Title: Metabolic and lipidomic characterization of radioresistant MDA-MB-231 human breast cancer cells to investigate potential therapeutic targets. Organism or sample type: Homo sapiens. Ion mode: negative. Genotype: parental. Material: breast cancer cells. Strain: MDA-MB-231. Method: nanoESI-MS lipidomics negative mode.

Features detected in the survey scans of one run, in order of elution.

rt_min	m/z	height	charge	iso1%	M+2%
1.49	568.0	5.6e3	-	-	-
1.49	552.2	3.7e3	-	-	-
1.49	540.1	3.5e3	-	-	-
1.49	600.0	3.2e3	-	-	-
1.49	784.9	3.2e3	-	-	-
1.49	810.4	3.2e3	-	-	-
1.49	606.8	3.1e3	-	-	-
1.49	593.4	3.0e3	-	-	-
1.49	766.4	2.6e3	-	-	-
1.49	1039.7	2.5e3	-	-	-
1.49	748.6	4.9e3	-	-	-
1.49	539.2	4.5e3	-	-	-
1.49	776.5	3.6e3	-	-	-
1.49	510.4	2.8e3	-	-	-
1.50	886.6	5.6e3	-	-	-
1.50	586.3	5.3e3	-	-	-
1.50	762.5	2.9e3	-	-	-
1.50	1064.5	2.3e3	-	-	-
1.50	747.8	4.7e3	-	-	-
1.50	888.6	3.9e3	-	-	-
1.50	632.2	3.5e3	-	-	-
1.50	580.6	3.3e3	-	-	-
1.50	819.4	3.1e3	-	-	-
1.50	569.3	2.8e3	-	-	-
1.50	869.4	2.4e3	-	-	-
1.50	550.7	2.3e3	-	-	-
1.50	835.2	4.4e3	-	-	-
1.50	836.5	4.1e3	1	76	-
1.50	831.5	3.2e3	-	-	-
1.50	598.3	2.7e3	-	-	-
1.50	1089.4	2.5e3	-	-	-
1.50	558.9	5.4e3	-	-	-
1.50	790.4	5.4e3	-	-	-
1.50	610.8	5.1e3	-	-	-
1.50	618.0	3.7e3	1	52	-
1.50	597.2	3.7e3	-	-	-
1.50	640.2	3.2e3	-	-	-
1.50	805.7	2.8e3	-	-	-
1.50	630.2	2.7e3	-	-	-
1.50	749.5	2.4e3	-	-	-
1.50	804.5	2.3e3	-	-	-
1.50	759.3	5.1e3	-	-	-
1.50	861.4	3.9e3	-	-	-
1.50	790.6	3.5e3	-	-	-
1.50	819.4	3.3e3	-	-	-
1.50	774.6	2.7e3	-	-	-
1.50	764.6	2.6e3	-	-	-
1.50	597.6	2.6e3	-	-	-
1.50	1029.3	2.3e3	-	-	-
1.51	886.3	3.8e3	-	-	-
1.51	864.7	3.0e3	-	-	-
1.51	551.1	3.0e3	-	-	-
1.51	577.1	2.8e3	-	-	-
1.51	1039.0	2.4e3	-	-	-
1.51	857.6	2.2e3	-	-	-
1.51	511.0	4.6e3	-	-	-
1.51	607.0	4.1e3	-	-	-
1.51	590.1	4.1e3	-	-	-
1.51	784.3	3.8e3	-	-	-
1.51	834.4	3.6e3	-	-	-
1.51	1066.4	2.9e3	-	-	-
1.51	814.5	2.4e3	-	-	-
1.51	1012.4	2.2e3	-	-	-
1.51	612.1	4.4e3	-	-	-
1.51	593.5	4.3e3	-	-	-
1.51	719.6	3.2e3	-	-	-
1.51	808.8	4.2e3	-	-	-
1.51	557.0	4.0e3	-	-	-
1.51	1014.4	2.3e3	-	-	-
1.51	558.9	5.1e3	-	-	-
1.51	599.2	2.8e3	-	-	-
1.51	820.3	2.5e3	-	-	-
1.51	1064.4	2.4e3	-	-	-
1.52	582.9	5.5e3	-	-	-
1.52	762.4	3.4e3	-	-	-
1.52	1060.4	2.4e3	-	-	-
1.52	589.6	2.2e3	-	-	-
1.52	595.8	3.9e3	-	-	-
1.52	831.6	3.2e3	-	-	-
1.52	581.3	2.8e3	-	-	-
1.52	862.5	2.7e3	-	-	-
1.52	1060.3	2.6e3	-	-	-
1.52	1037.6	2.5e3	-	-	-
1.52	812.3	2.4e3	1	68	-
1.52	557.0	3.7e3	-	-	-
1.52	636.3	2.6e3	-	-	-
1.52	831.2	2.5e3	-	-	-
1.52	630.9	3.0e3	-	-	-
1.52	623.3	2.8e3	-	-	-
1.52	549.1	2.3e3	-	-	-
1.52	641.3	2.3e3	-	-	-
1.53	640.0	3.9e3	-	-	-
1.53	719.7	2.9e3	-	-	-
1.53	1041.6	2.7e3	-	-	-
1.53	883.5	2.6e3	-	-	-
1.53	533.1	2.5e3	-	-	-
1.53	764.4	2.3e3	1	57	-
1.53	722.7	2.3e3	-	-	-
1.53	578.1	5.2e3	1	58	-
1.53	888.6	4.0e3	-	-	-
1.53	810.0	3.5e3	1	82	-
1.53	618.0	3.2e3	-	-	-
1.53	832.4	3.0e3	-	-	-
1.53	809.4	2.9e3	-	-	-
1.53	1066.6	2.9e3	1	107	-
1.53	626.0	2.8e3	-	-	-
1.53	639.4	2.7e3	-	-	-
1.53	567.5	2.4e3	-	-	-
1.53	510.6	2.3e3	-	-	-
1.53	791.4	2.3e3	1	78	-
1.53	559.3	4.6e3	-	-	-
1.53	610.0	4.6e3	-	-	-
1.53	560.8	4.6e3	-	-	-
1.53	576.3	2.7e3	-	-	-
1.53	913.7	2.5e3	-	-	-
1.53	539.6	2.4e3	-	-	-
1.53	556.3	2.4e3	-	-	-
1.53	512.1	2.4e3	-	-	-
1.53	1087.2	2.3e3	-	-	-
1.53	758.0	4.0e3	-	-	-
1.53	583.5	3.8e3	-	-	-
1.53	642.1	2.7e3	-	-	-
1.53	750.6	2.7e3	-	-	-
1.53	575.5	2.5e3	-	-	-
1.53	836.6	4.9e3	-	-	-
1.53	613.1	4.0e3	-	-	-
1.53	1068.2	2.5e3	-	-	-
1.53	791.4	2.4e3	-	-	-
1.53	773.4	2.3e3	-	-	-
1.54	566.6	4.8e3	-	-	-
1.54	1014.6	2.9e3	-	-	-
1.54	536.1	5.6e3	-	-	-
1.54	805.5	4.1e3	-	-	-
1.54	812.2	2.4e3	-	-	-
1.54	614.1	3.5e3	-	-	-
1.54	864.9	2.7e3	-	-	-
1.54	1088.8	2.4e3	-	-	-
1.54	813.3	2.3e3	-	-	-
1.54	582.3	4.6e3	-	-	-
1.54	806.8	3.5e3	-	-	-
1.54	834.5	3.4e3	-	-	-
1.54	569.2	3.1e3	-	-	-
1.54	549.7	2.8e3	-	-	-
1.54	642.0	2.8e3	-	-	-
1.54	577.2	2.5e3	-	-	-
1.54	792.4	2.3e3	-	-	-
1.54	722.6	3.1e3	-	-	-
1.54	631.2	3.0e3	-	-	-
1.54	862.6	2.8e3	-	-	-
1.54	552.5	2.3e3	-	-	-
1.55	818.4	5.1e3	-	-	-
1.55	567.0	4.3e3	-	-	-
1.55	609.8	5.5e3	-	-	-
1.55	585.7	4.5e3	-	-	-
1.55	809.0	3.4e3	-	-	-
1.55	624.0	2.9e3	-	-	-
1.55	581.0	2.8e3	-	-	-
1.55	533.1	2.5e3	-	-	-
1.55	718.6	5.2e3	1	65	-
1.55	596.7	4.3e3	-	-	-
1.55	790.4	4.3e3	-	-	-
1.55	534.2	4.0e3	-	-	-
1.55	606.8	3.4e3	-	-	-
1.55	632.2	3.2e3	-	-	-
1.55	613.5	3.1e3	-	-	-
1.55	805.5	3.0e3	-	-	-
1.55	510.0	2.9e3	-	-	-
1.55	1065.4	2.8e3	-	-	-
1.55	510.5	2.5e3	-	-	-
1.55	539.6	2.4e3	-	-	-
1.55	644.3	2.3e3	-	-	-
1.55	636.1	2.2e3	-	-	-
1.55	633.0	3.1e3	-	-	-
1.55	814.4	2.5e3	-	-	-
1.55	837.6	2.5e3	-	-	-
1.56	509.1	5.5e3	1	49	-
1.56	587.9	4.6e3	-	-	-
1.56	776.6	3.5e3	-	-	-
1.56	784.2	3.5e3	-	-	-
1.56	540.0	3.2e3	-	-	-
1.56	624.0	2.5e3	-	-	-
1.56	774.5	2.4e3	-	-	-
1.56	642.2	2.4e3	-	-	-
1.56	808.8	3.7e3	-	-	-
1.56	591.0	3.2e3	-	-	-
1.56	1038.6	2.6e3	-	-	-
1.56	831.6	2.6e3	-	-	-
1.56	773.6	2.3e3	-	-	-
1.56	593.2	3.4e3	-	-	-
1.56	641.6	2.6e3	-	-	-
1.56	844.5	2.6e3	-	-	-
1.56	816.5	2.5e3	-	-	-
1.56	647.2	2.5e3	-	-	-
1.56	837.1	2.3e3	-	-	-
1.56	1039.3	2.3e3	-	-	-
1.56	888.6	3.3e3	-	-	-
1.56	558.0	2.4e3	-	-	-
1.56	865.7	2.4e3	-	-	-
1.56	539.2	5.1e3	-	-	-
1.56	612.6	4.2e3	-	-	-
